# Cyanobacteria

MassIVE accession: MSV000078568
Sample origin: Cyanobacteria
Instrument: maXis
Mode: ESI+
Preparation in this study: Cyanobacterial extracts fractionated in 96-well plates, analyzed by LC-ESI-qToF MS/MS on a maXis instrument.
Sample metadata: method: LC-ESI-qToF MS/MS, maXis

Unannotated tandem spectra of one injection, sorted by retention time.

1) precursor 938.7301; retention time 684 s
strong (>30%): 494.5641 430.9120 362.9283 226.9501
medium (5-30%): 936.6002 906.8087 770.8522 702.8583 566.8853 495.5722 490.9386 489.2908 461.8736 455.3132 431.9773 377.0107 294.9422 293.1723 278.9657 259.9286 216.9165 158.9626

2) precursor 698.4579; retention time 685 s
strong (>30%): 566.8870 430.9126 226.9520
medium (5-30%): 696.6630 696.5164 696.0015 695.8527 695.5559 636.3890 634.8785 498.8974 430.9758 378.9061 362.9270 352.4276 320.8767 294.9384 255.9888 243.1719 237.1396 222.1025 158.9650

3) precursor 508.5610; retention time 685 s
strong (>30%): 506.8912 506.5143 505.3563 485.3539 480.5169 471.3174 470.3199 469.3232 442.2997 440.1427 439.1452 438.1909 371.1942 371.1587 314.0017 248.9438 226.9520 219.2409 218.8962 214.2280 159.1078 122.0689

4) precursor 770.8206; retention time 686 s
strong (>30%): 566.8902 498.9005 430.9148 362.9259 226.9514
medium (5-30%): 767.7785 702.8610 635.8749 634.8749 567.8943 500.9038 494.5589 431.9185 373.0026 336.9404 296.9942 228.9525 197.9692 189.1705 158.9628 108.0836 107.9285

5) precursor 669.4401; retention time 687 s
strong (>30%): 362.9268 226.9524
medium (5-30%): 667.3960 666.7133 666.4551 547.8835 504.5867 502.5012 498.9050 466.8524 463.8987 449.9460 432.9994 430.9123 395.8776 394.9318 362.1971 312.2932 311.2914 306.8875 238.9452 158.9648

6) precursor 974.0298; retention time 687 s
strong (>30%): 495.5710 494.5652 362.9241 226.9523
medium (5-30%): 971.5753 873.8295 839.8436 838.8441 770.8602 702.8674 634.8942 634.6837 566.8901 498.9030 430.9120 297.1005 297.0045 294.9442 227.9541 227.0294 158.9641 82.0615

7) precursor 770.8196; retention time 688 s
strong (>30%): 566.8890 498.9037 430.9166 362.9339 226.9529
medium (5-30%): 767.5775 702.9875 702.8634 636.9243 635.8763 634.8735 568.9211 566.1513 499.9068 431.9209 410.4880 312.0982 296.8616 243.1761 227.9616 159.9682 158.9649

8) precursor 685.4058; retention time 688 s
strong (>30%): 683.6483 683.4464 682.4400 670.2928 650.9481 628.9036 550.1893 534.7868 525.3574 498.9273 474.1364 447.8985 430.9145 402.3756 389.8558 325.0807 294.8728 243.1805 226.9510 214.1621 185.1338 174.1562

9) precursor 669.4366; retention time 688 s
strong (>30%): 430.9135 226.9509
medium (5-30%): 627.3026 610.4897 604.9117 604.5300 599.8563 566.9187 521.5464 498.9072 449.0997 437.8639 408.8888 362.9304 294.9412 284.2734 283.2578 265.9786 229.2215 165.0624 158.9652 110.9832

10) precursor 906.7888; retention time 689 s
strong (>30%): 634.8779 226.9518
medium (5-30%): 903.6041 838.8400 836.8245 771.8585 770.8598 724.8257 702.8696 566.8918 537.9258 498.9009 497.0002 494.5691 447.9114 439.1533 430.9173 362.9292 294.9394 227.9531 216.1267 158.9653

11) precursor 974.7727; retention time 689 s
strong (>30%): 495.5676 494.5670 430.9167 362.9263 226.9531
medium (5-30%): 940.8051 907.3518 839.8482 838.8491 702.8672 567.0280 566.8902 498.8955 432.9019 364.9232 302.9619 294.9345 251.2079 227.9553 200.9522 160.9641 158.9642

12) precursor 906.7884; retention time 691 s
strong (>30%): 770.8524 634.8787 430.9161 362.9317 226.9519
medium (5-30%): 901.3216 881.9257 838.8335 772.8709 771.8458 705.3562 703.8655 702.8671 635.8725 567.8956 566.8873 498.8997 432.9197 367.1834 294.9402 227.9540 158.9670

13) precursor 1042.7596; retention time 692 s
strong (>30%): 906.8268 430.9113 362.9246 226.9522
medium (5-30%): 975.8104 941.3441 907.8297 877.6869 838.8387 805.3327 770.8541 744.9884 634.8834 566.8784 522.5992 498.9031 495.5671 494.5656 427.7314 420.3100 294.9395 158.9658

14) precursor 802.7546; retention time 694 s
strong (>30%): 430.9109 362.9254 226.9501
medium (5-30%): 798.8332 736.3164 733.5649 673.9266 634.8894 567.8875 566.8913 533.8409 498.9050 494.5557 364.9363 324.9139 294.9412 228.9492 191.0306 186.1225 159.9724 158.9648 146.1223

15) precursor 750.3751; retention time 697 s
strong (>30%): 712.3863 711.3839 710.3898 709.3835
medium (5-30%): 747.8551 713.3772 709.5029 704.3861 694.3591 693.3469 596.6385 566.8989 527.3295 500.0790 494.5566 481.5053 430.9037 362.9268 357.1108 290.0806 226.9533 137.1361

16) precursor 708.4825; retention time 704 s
strong (>30%): 663.4556 551.3280 495.2679 439.2057
medium (5-30%): 706.5805 664.4641 641.4730 608.3922 607.3931 552.3312 545.3176 496.2668 441.2196 440.2064 437.8703 430.9208 362.9243 311.2903 226.9503 158.9616 106.9553 52.9903

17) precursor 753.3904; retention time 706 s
strong (>30%): 711.3753 710.3818 709.3741 686.4389 685.4334 226.9488
medium (5-30%): 751.5236 750.5333 715.4110 713.3740 712.3805 694.3425 693.3561 687.4302 685.5378 490.1439 446.8837 325.0535 320.8655 268.1038 209.1347 94.0640

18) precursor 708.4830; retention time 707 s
strong (>30%): 664.4562 663.4536 495.2644
medium (5-30%): 665.4620 608.3908 607.3879 552.3302 551.3284 497.2798 496.2652 440.2035 439.2019 226.9506

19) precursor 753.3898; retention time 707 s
strong (>30%): 711.3796 710.3795 709.3790 686.4385 685.4330
medium (5-30%): 751.5120 713.3908 712.3795 695.3223 694.3438 693.3359 688.4440 687.4326 566.6316 537.1938 384.2200 226.9522 158.9616
weak (<5%): 626.8958 584.6509 464.3483 294.9328

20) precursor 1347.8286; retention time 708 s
strong (>30%): 686.4371 685.4336
medium (5-30%): 1110.7789 688.4486 687.4397 685.5740 430.9112 226.9525
weak (<5%): 1283.7181 703.4505 496.9486 255.8900

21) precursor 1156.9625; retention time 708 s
strong (>30%): 495.5660 494.5649
medium (5-30%): 1153.8500 1091.5222 1004.3002 770.8421 686.4318 685.4264 583.9005 517.8961 498.9027 496.5681 494.1222 482.8885 363.9334 362.9220 321.9827 257.2799 242.2850 226.9509 159.9674 158.9659

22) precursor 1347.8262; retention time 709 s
strong (>30%): 686.4437 685.4390
medium (5-30%): 702.8696 687.4407 686.6652 634.8802 498.8978 362.9875 362.9269 226.9535 158.9672
weak (<5%): 1327.7943 1315.7477 685.5488 684.0750 642.5179 90.9815

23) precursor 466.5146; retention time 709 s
strong (>30%): 464.2813 463.7815 463.3759 463.2919 418.7433 357.1795 329.0295 326.0401 313.3201 301.2122 270.3120 242.9160 230.1842 226.9482 219.7613 219.1039 214.2499 207.0036 184.8852 168.1349

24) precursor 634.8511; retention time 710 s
strong (>30%): 430.9163 362.9307 226.9516 158.9651
medium (5-30%): 631.5285 631.4267 566.9025 536.5847 535.3731 498.9016 431.9274 363.9244 335.0932 295.9522 294.9406 283.2518 228.9541 227.9525 218.9215 201.9809 200.9499 159.9813

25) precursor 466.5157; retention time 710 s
strong (>30%): 464.5323 464.2749 463.7734 463.4863 463.3235 436.7624 390.7692 387.1035 366.4160 329.9112 295.9409 264.9386 251.1770 242.2800 229.9519 228.9541 227.9495 226.9520 226.9337 220.2574 158.9735 137.0550

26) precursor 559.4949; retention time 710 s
strong (>30%): 557.8873 557.5724 557.3657 557.2985 516.5166 513.7556 502.8948 493.7149 493.1314 490.9788 425.1535 404.9719 357.1483 352.9236 297.3359 287.0560 227.9495 226.9502 222.9058 218.9186 217.1114 158.9678

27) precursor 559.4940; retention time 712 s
strong (>30%): 557.6016 557.4279 557.3555 556.5441 517.5153 505.7230 502.4612 492.9425 490.3655 463.1919 425.1466 364.3441 357.1511 353.0970 352.9003 310.3031 287.1923 236.2183 235.1276 217.0748 189.1761 149.9482

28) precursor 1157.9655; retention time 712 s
strong (>30%): 495.5676 494.5663 226.9496
medium (5-30%): 1118.5343 1052.3143 1009.2964 1000.7666 752.0287 557.8600 550.7617 515.8702 496.5784 488.8683 465.2200 430.9105 405.9670 363.9377 349.1925 228.9586 225.8166 158.9699 129.9813

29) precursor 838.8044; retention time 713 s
strong (>30%): 226.9509
medium (5-30%): 836.6392 771.8506 770.8562 704.8743 703.8613 702.8622 634.8807 566.8862 500.9007 498.8915 431.9066 430.9117 362.9254 294.9357 270.9787 227.9496 158.9649
weak (<5%): 363.9211 347.1822 293.0042 227.0225

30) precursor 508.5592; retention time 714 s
strong (>30%): 506.5711 506.5391 505.5132 481.2546 474.3423 466.5101 457.2699 455.4460 442.8860 439.1456 428.2495 402.9849 394.9118 372.1602 371.1613 352.8911 306.9407 306.8977 304.8873 303.9866 226.9484 135.1525

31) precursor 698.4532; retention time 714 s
strong (>30%): 430.9147 226.9514
medium (5-30%): 696.6475 695.7794 634.8655 566.8877 565.1406 558.9412 512.4354 498.9044 430.8401 362.9224 362.3863 354.9128 340.8346 338.8937 314.2910 311.2887 294.9448 289.9100 216.9280 158.9642

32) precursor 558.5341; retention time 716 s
strong (>30%): 556.6863 556.4343 555.8466 555.5267 555.3399 554.8716 539.2776 517.5082 489.3927 426.1509 423.1512 420.8855 408.8919 391.9049 362.9238 354.9113 352.8975 321.1414 226.9542 216.9265 166.0838 158.9665

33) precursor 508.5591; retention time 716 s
strong (>30%): 506.5690 506.1963 505.5176 505.3221 465.0575 439.1429 437.2385 391.9561 374.8928 373.2069 372.1773 371.1604 294.6979 284.2895 270.3124 268.3004 256.2978 256.2678 240.2702 226.9488 158.9651 121.8758

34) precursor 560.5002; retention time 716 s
strong (>30%): 558.5544
medium (5-30%): 557.5468 556.8648 529.3047 517.5489 515.7485 510.3663 498.1841 496.1429 495.1017 493.8848 467.8728 423.9047 379.9149 354.8948 349.2971 318.0249 310.9138 310.3036 284.3063 218.9262 158.9674

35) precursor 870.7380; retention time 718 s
strong (>30%): 226.9510
medium (5-30%): 867.5701 600.4097 572.4453 566.8920 523.6097 498.9050 431.9150 430.9162 379.9025 362.9257 362.8526 320.8680 312.3677 311.2572 286.7539 261.1250 218.9229 210.1350 202.9536 200.9569 158.9632

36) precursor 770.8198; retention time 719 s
strong (>30%): 634.8763 566.8901 498.9029 430.9140 362.9290 226.9513
medium (5-30%): 767.5437 702.8663 635.8934 568.8964 568.0038 567.8991 500.9041 499.9050 431.9077 401.9323 364.9363 338.9499 294.9392 226.9191 158.9644 108.0830

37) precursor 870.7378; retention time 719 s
strong (>30%): 362.9288 226.9505
medium (5-30%): 868.5805 867.7950 867.5620 832.2903 762.9084 707.4579 702.0954 634.8802 623.8327 598.8911 587.4621 566.8833 560.3085 498.9031 431.9253 430.9152 363.9273 294.9373 216.9258 158.9634

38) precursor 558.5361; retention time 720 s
strong (>30%): 556.8432 556.3508 555.3356 554.5679 554.3711 528.1030 515.5153 502.8920 430.9071 425.1432 422.2279 420.8468 410.8676 364.8284 362.9265 355.8864 352.9005 311.3010 262.0211 257.0422 226.9530 90.9795

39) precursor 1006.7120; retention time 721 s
strong (>30%): 362.9238 226.9505
medium (5-30%): 910.2802 868.8817 852.8187 837.8155 702.8578 683.4446 530.8552 508.6027 498.8976 467.5311 458.2433 430.9148 396.9217 346.3069 320.8572 294.9367 280.1216 256.8444 165.1597 158.9617

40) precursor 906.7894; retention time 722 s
strong (>30%): 770.8479 634.8784 430.9123 226.9509
medium (5-30%): 903.5518 838.8192 804.8296 771.8519 703.8644 702.8668 566.8933 498.8961 432.9245 362.9240 161.1349 158.9651
weak (<5%): 794.3234 634.9645 488.8677 364.9412 270.9696 200.9511

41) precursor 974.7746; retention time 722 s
strong (>30%): 362.9241 226.9500
medium (5-30%): 971.6551 906.8184 838.8407 770.8434 703.8737 702.8646 634.8818 583.8718 567.8821 566.9009 495.5757 495.5257 435.0388 430.9115 364.9213 294.9370 253.1976 216.9250 215.0240 159.0099

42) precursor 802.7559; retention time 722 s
strong (>30%): 430.9101 362.9273 226.9492 158.9625
medium (5-30%): 799.8239 799.6594 716.3972 702.8524 667.4742 651.9050 567.9068 566.8802 510.8192 498.8953 462.9215 390.9629 365.9485 320.8625 294.9422 200.9539 146.1201 90.9790

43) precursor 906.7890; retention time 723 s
strong (>30%): 702.8616 634.8808 362.9274 226.9516
medium (5-30%): 903.7506 838.8315 770.8458 635.8801 624.7566 568.8875 566.8842 502.3295 499.9028 498.8985 439.1631 432.9142 430.9113 352.8918 313.1707 227.9550 158.9648 90.9792

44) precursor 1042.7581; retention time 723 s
strong (>30%): 906.8273 770.8569 430.9125 362.9275 226.9525
medium (5-30%): 987.8407 974.8138 941.8585 908.8483 838.8537 702.8665 685.4362 634.8815 566.8861 501.9133 498.9085 494.5858 440.3399 295.9290 294.9382 200.9544 187.9274

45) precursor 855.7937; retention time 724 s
strong (>30%): 226.9502
medium (5-30%): 853.5621 657.4670 653.0096 594.8450 578.7917 566.8704 532.0415 472.8794 424.9091 420.9066 329.1507 321.1770 294.9387 292.9887 265.9553 244.9476 242.9230 235.2072 198.0395 158.9615 140.9585

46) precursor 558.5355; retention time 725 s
strong (>30%): 556.5320 555.8574 555.3438 537.7876 435.8844 301.2084 226.9507
medium (5-30%): 556.8337 556.5686 556.4754 556.4346 506.0073 445.1445 434.6969 357.0474 353.0366 352.0710 351.1567 330.8550 303.2254 216.9199 158.9606

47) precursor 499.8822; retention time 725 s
strong (>30%): 496.5745 362.9274 226.9520 158.9672
medium (5-30%): 497.8127 497.5661 497.3102 495.5829 455.1173 430.9112 430.7888 334.8667 294.9395 292.9625 287.0419 265.9886 254.2896 252.8808 228.9585 227.9576 208.8658 114.0867

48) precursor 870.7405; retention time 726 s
strong (>30%): 362.9266 226.9497
medium (5-30%): 868.5685 867.5679 702.8614 697.8180 600.9316 593.3065 583.9059 566.8887 498.8983 466.2162 430.9102 420.9345 404.9156 378.1784 344.2307 264.0984 229.1543 200.9372 159.9635 158.9623

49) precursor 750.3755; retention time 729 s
strong (>30%): 711.3828 710.3879 709.3855
medium (5-30%): 748.8601 747.8419 747.7179 746.8533 713.3839 712.3840 694.3477 693.3580 686.4312 685.4499 685.4174 565.4341 494.5674 466.5410 362.9323 294.9469 226.9525 158.9719 90.9874

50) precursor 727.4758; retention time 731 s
strong (>30%): 686.4414 685.4409
medium (5-30%): 687.4462 226.9565

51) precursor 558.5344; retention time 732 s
strong (>30%): 556.3699 556.3370 555.8906 555.8363 555.5956 555.3517 547.4308 517.1984 486.9504 420.8940 362.9260 358.1432 354.9018 335.2826 305.1592 294.9317 271.2895 226.9493 218.9202 217.1231 216.9281 158.9677

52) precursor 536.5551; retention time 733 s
strong (>30%): 534.5658 534.3233 520.5563 503.3295 398.9782 326.3346 312.3264 294.9415 285.2998 284.2944 283.3317 270.3132 265.7875 258.9890 254.2812 234.8755 216.9205 121.1063
medium (5-30%): 517.3470 497.0405 451.7992 256.2672

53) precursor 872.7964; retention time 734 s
strong (>30%): 702.8674 566.8898 430.9142 362.9249 226.9518
medium (5-30%): 870.7659 838.8585 741.8640 736.8776 703.8669 703.5267 660.4785 634.8842 538.9422 498.9019 469.9387 431.9132 333.2445 294.9431 265.1520 173.1101 158.9682

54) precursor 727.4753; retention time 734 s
strong (>30%): 686.4402 685.4372
medium (5-30%): 727.4697 687.4399

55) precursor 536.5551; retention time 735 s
strong (>30%): 534.5613 533.3246 492.5521 477.2333 402.9608 329.2366 298.9211 293.3220 285.2954 284.2933 282.3125 158.9672 129.9834 125.1510
medium (5-30%): 533.8202 529.5140 489.8132 414.3416 333.3043 254.2823 152.1468 76.0412

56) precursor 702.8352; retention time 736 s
strong (>30%): 566.8884 498.9020 430.9137 362.9189 226.9501 158.9633
medium (5-30%): 699.4728 665.4070 634.8776 572.9481 567.8853 551.3228 469.9172 462.4236 431.9755 431.9177 361.1360 345.1520 295.1576 265.9650 159.9696 106.9524

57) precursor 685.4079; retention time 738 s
strong (>30%): 683.4305 682.6111 674.2316 634.8884 554.8644 430.9146 406.3314 362.9312 311.0218 226.9505 185.1356 175.1179 158.9654
medium (5-30%): 675.1001 652.3877 618.4982 410.8529 363.9281 329.2474 200.9567 172.9179 146.1103

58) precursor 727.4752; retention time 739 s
strong (>30%): 686.4382 685.4326
medium (5-30%): 725.6015 725.4750 687.4416 657.5725 603.9203 430.9158 420.8769 362.9368 226.9479
weak (<5%): 688.4232 674.4642 488.8148 422.8962 388.8486 294.9328 245.1932 242.9236 231.9249 216.9250 129.9856

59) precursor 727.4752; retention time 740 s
strong (>30%): 686.5121 685.5103
medium (5-30%): 703.5226 688.5231 687.5204 388.9066 352.9367 226.9786
weak (<5%): 705.5829 685.6398 463.2307

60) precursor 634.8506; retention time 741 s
strong (>30%): 430.9618 362.9649 226.9760
medium (5-30%): 566.9478 499.9673 498.9569 492.6030 431.9673 390.2349 364.0419 363.9716 338.3816 321.3578 311.3123 304.1900 294.9733 282.3503 254.3066 252.9089 158.9826 99.0697 70.9889

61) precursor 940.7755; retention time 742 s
strong (>30%): 226.9533
medium (5-30%): 938.1080 909.6484 906.8295 900.9958 799.8109 770.8564 702.8647 668.8566 660.8464 634.8716 566.8853 498.9066 462.8464 430.9092 362.9301 353.1033 346.1597 294.9399 278.2007 216.9216 158.9648

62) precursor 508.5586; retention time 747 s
strong (>30%): 506.5618 505.5162 497.9032 466.4975 451.7966 450.1822 439.1490 410.1516 372.1684 362.9282 304.9902 301.7181 289.8592 277.1734 270.3165 256.3032 256.2656 243.9484 224.9769 156.0700 144.0728 107.9656

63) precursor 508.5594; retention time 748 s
strong (>30%): 506.5660 506.5283 505.3506 505.2576 504.5153 475.4877 474.4771 473.6755 471.7889 447.9053 447.0170 439.1547 437.2379 430.9229 371.1533 362.9264 284.2969 257.2646 256.2578 178.9149 158.9617 135.0578
